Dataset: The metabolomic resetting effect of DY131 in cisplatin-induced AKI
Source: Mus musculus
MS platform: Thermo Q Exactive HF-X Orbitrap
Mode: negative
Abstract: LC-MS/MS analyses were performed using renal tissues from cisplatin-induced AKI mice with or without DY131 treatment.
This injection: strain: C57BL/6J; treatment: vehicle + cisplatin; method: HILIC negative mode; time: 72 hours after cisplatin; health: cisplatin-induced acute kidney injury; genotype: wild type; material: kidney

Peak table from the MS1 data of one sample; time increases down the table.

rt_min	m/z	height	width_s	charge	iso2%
6.76	210.053	2.9e5	5	-	-
6.76	256.095	2.6e5	4	-	-
6.76	78.958	2.2e5	5	-	-
6.76	197.021	2.0e5	5	-	-
6.76	832.299	1.3e5	3	-	-
6.76	361.137	1.2e5	4	-	-
6.76	299.101	1.1e5	3	-	-
6.76	138.019	9.3e4	250	-	-
6.76	253.009	9.0e4	5	-	-
6.76	125.899	8.9e4	51	-	-
6.76	398.119	8.8e4	5	-	-
6.76	402.164	8.7e4	4	-	-
6.76	176.034	6.7e4	48	-	-
6.76	143.070	6.6e4	5	-	-
6.76	168.980	6.0e4	5	-	-
6.76	170.045	4.6e4	6	-	-
6.78	257.042	2.1e5	5	-	-
6.78	228.064	2.0e5	5	-	-
6.78	374.121	1.5e5	5	-	-
6.78	116.070	1.5e5	10	-	-
6.78	319.090	9.1e4	5	-	-
6.78	292.072	8.7e4	4	-	-
6.78	256.236	6.0e4	42	-	-
6.78	383.114	5.5e4	8	-	-
6.79	96.968	8.0e4	30	-	-
6.79	96.008	5.2e4	40	-	-
6.79	166.050	4.0e4	23	-	-
6.81	73.028	1.2e5	8	-	-
6.81	158.081	5.1e4	13	-	-
6.82	144.065	8.0e4	5	-	-
6.82	369.043	6.0e4	5	-	-
6.82	166.983	5.2e4	9	-	-
6.82	327.181	4.8e4	8	-	-
6.84	114.018	1.4e5	13	-	-
6.84	222.061	7.5e4	4	-	-
6.84	173.008	4.1e4	6	-	-
6.85	159.029	1.6e5	4	-	-
6.87	404.104	8.6e4	4	-	-
6.88	556.164	2.6e5	3	-	-
6.88	78.958	1.7e5	6	-	-
6.88	323.037	1.3e5	11	-	-
6.88	296.051	1.2e5	4	-	-
6.88	267.011	1.1e5	5	-	-
6.88	221.066	1.1e5	11	-	-
6.88	341.108	8.3e4	7	-	-
6.88	401.130	4.8e4	10	-	-
6.88	280.236	3.3e4	7	-	-
6.90	140.011	1.8e5	4	-	-
6.90	170.045	7.7e4	3	-	-
6.90	110.024	6.9e4	209	-	-
6.90	282.252	3.1e4	32	-	-
6.91	199.001	9.8e4	6	-	-
6.91	539.150	8.7e4	4	-	-
6.91	127.896	2.7e4	4	-	-
6.94	112.998	8.3e4	19	-	-
6.96	85.028	1.7e5	13	-	-
6.96	231.062	1.3e5	4	-	-
6.96	186.040	3.7e4	10	-	-
6.96	249.054	2.9e4	5	-	-
6.97	321.093	1.9e5	3	-	-
6.97	237.036	7.6e4	4	-	-
6.97	228.048	7.3e4	5	-	-
6.97	143.070	6.7e4	11	-	-
6.97	380.059	5.9e4	11	-	-
6.97	353.037	4.0e4	5	-	-
6.99	261.072	2.5e5	4	-	-
6.99	337.063	1.2e5	6	-	-
6.99	244.013	6.1e4	5	-	-
6.99	414.044	5.8e4	4	-	-
6.99	158.910	2.5e4	34	-	-
6.99	297.152	2.1e4	9	-	-
7.00	171.102	1.1e5	27	-	-
7.00	145.061	9.3e4	9	-	-
7.00	85.003	8.8e4	36	-	-
7.00	488.162	7.1e4	6	-	-
7.00	359.045	5.4e4	6	-	-
7.00	375.018	3.0e4	5	-	-
7.00	245.971	2.7e4	5	-	-
7.02	131.034	1.6e5	8	-	-
7.02	177.039	1.4e5	5	-	-
7.02	401.130	3.4e4	5	-	-
7.05	160.024	1.5e5	5	-	-
7.07	332.171	2.4e5	3	-	-
7.07	112.050	1.6e5	109	-	-
7.07	189.076	1.5e5	4	-	-
7.07	200.056	1.2e5	4	-	-
7.07	225.993	4.7e4	5	-	-
7.07	185.081	3.4e4	19	-	-
7.07	100.003	2.8e4	31	-	-
7.08	204.050	1.4e5	4	-	-
7.08	129.055	1.1e5	12	-	-
7.08	275.021	9.0e4	4	-	-
7.08	221.066	4.6e4	29	-	-
7.10	236.987	1.9e5	11	-	-
7.10	235.991	6.0e4	10	-	-
7.10	308.991	5.9e4	4	-	-
7.10	327.001	4.0e4	6	-	-
7.11	287.049	1.3e5	6	-	-
7.11	314.965	8.7e4	6	-	-
7.11	190.035	8.5e4	4	-	-
7.13	172.024	5.2e4	4	-	-
7.13	163.024	4.4e4	8	-	-
7.13	125.034	2.9e4	33	-	-
7.13	86.024	2.0e4	9	-	-
7.13	71.013	1.9e4	11	-	-
7.13	313.969	1.7e4	7	-	-
7.14	382.100	2.7e5	4	-	-
7.14	226.048	2.3e5	3	-	-
7.14	300.085	1.9e5	4	-	-
7.14	203.030	1.4e5	5	-	-
7.14	619.069	6.9e4	5	-	-
7.14	174.991	4.7e4	18	-	-
7.14	247.970	3.6e4	9	-	-
7.14	91.029	2.2e4	29	-	-
7.16	245.077	1.4e5	7	-	-
7.16	156.990	1.3e5	181	-	-
7.16	196.985	1.2e5	5	-	-
7.16	96.968	1.2e5	25	-	-
7.16	262.092	7.6e4	3	-	-
7.16	346.056	3.5e4	6	-	-
7.16	315.081	2.6e4	5	-	-
7.16	303.232	1.5e4	22	-	-
7.17	116.070	2.3e5	6	-	-
7.17	142.050	1.9e5	6	-	-
7.17	220.064	1.6e5	4	-	-
7.17	182.042	1.0e5	5	-	-
7.19	304.139	1.4e5	4	-	-
7.19	169.061	1.9e4	13	-	-
7.19	333.059	1.8e4	7	-	-
7.19	211.996	1.8e4	8	-	-
7.20	486.042	1.9e5	5	-	-
7.20	468.032	1.5e5	4	-	-
7.20	490.015	3.6e4	4	-	-
7.20	284.267	2.1e4	21	-	-
7.20	270.002	1.8e4	21	-	-
7.20	188.055	1.7e4	7	-	-
7.22	154.061	2.5e5	27	-	-
7.22	239.114	1.5e5	4	-	-
7.22	242.006	2.8e4	8	-	-
7.22	299.985	1.8e4	4	-	-
7.22	168.102	1.6e4	6	-	-
7.24	418.041	6.5e4	9	2	-
7.24	189.051	3.2e4	5	-	-
7.24	231.061	2.9e4	5	-	-
7.28	542.081	3.7e4	4	-	-
7.28	233.077	3.5e4	5	-	-
7.28	298.033	3.0e4	5	-	-
7.28	196.993	2.5e4	15	-	-
7.28	202.025	1.7e4	7	-	-
7.28	360.983	1.2e4	7	-	-
7.30	112.936	2.0e5	5	-	-
7.30	172.957	8.0e4	22	-	-
7.30	296.037	6.9e4	7	-	-
7.30	323.028	1.7e4	8	-	-
7.30	231.941	1.5e4	4	-	-
7.31	257.007	1.5e5	7	-	-
7.31	329.011	1.0e5	6	-	-
7.31	247.093	7.4e4	4	-	-
7.31	258.038	4.7e4	4	-	-
7.31	237.966	3.3e4	4	-	-
7.31	330.061	2.6e4	6	-	-
7.31	295.227	2.0e4	18	-	-
7.31	93.008	1.9e4	8	-	-
7.31	269.212	1.7e4	15	-	-
7.31	449.079	1.6e4	6	-	-
7.31	837.091	1.1e4	7	-	-
7.33	307.115	8.3e4	5	-	-
7.33	82.953	5.0e4	21	-	-
7.33	286.016	2.3e4	5	-	-
7.34	234.062	1.6e5	4	-	-
7.34	158.008	6.8e4	5	-	-
7.34	437.037	3.3e4	4	-	-
7.34	447.066	3.0e4	4	-	-
7.34	325.184	2.2e4	21	-	-
7.36	168.006	8.2e4	9	-	-
7.36	202.035	4.9e4	4	-	-
7.36	219.062	4.7e4	4	-	-
7.36	388.095	4.5e4	5	-	-
7.36	266.940	2.4e4	8	-	-
7.36	321.130	1.8e4	6	-	-
7.36	578.042	1.5e4	8	-	-
7.36	211.133	1.1e4	13	-	-
7.38	279.566	4.2e4	5	-	-
7.38	260.088	4.0e4	4	-	-
7.38	227.103	2.6e4	6	-	-
7.38	194.081	1.3e4	10	-	-
7.38	312.172	9.4e3	6	-	-
7.39	188.962	8.4e4	9	-	-
7.39	573.075	5.4e4	4	-	-
7.39	338.001	2.6e4	7	-	-
7.39	259.057	2.0e4	4	-	-
7.39	294.029	2.0e4	22	-	-
7.39	242.936	1.8e4	6	-	-
7.39	181.985	1.2e4	5	-	-
7.41	580.046	2.9e4	4	-	-
7.41	122.975	2.7e4	20	-	-
7.41	218.006	2.2e4	16	-	-
7.41	330.996	2.2e4	14	-	-
7.42	180.062	3.6e4	9	-	-
7.42	300.109	3.5e4	5	-	-
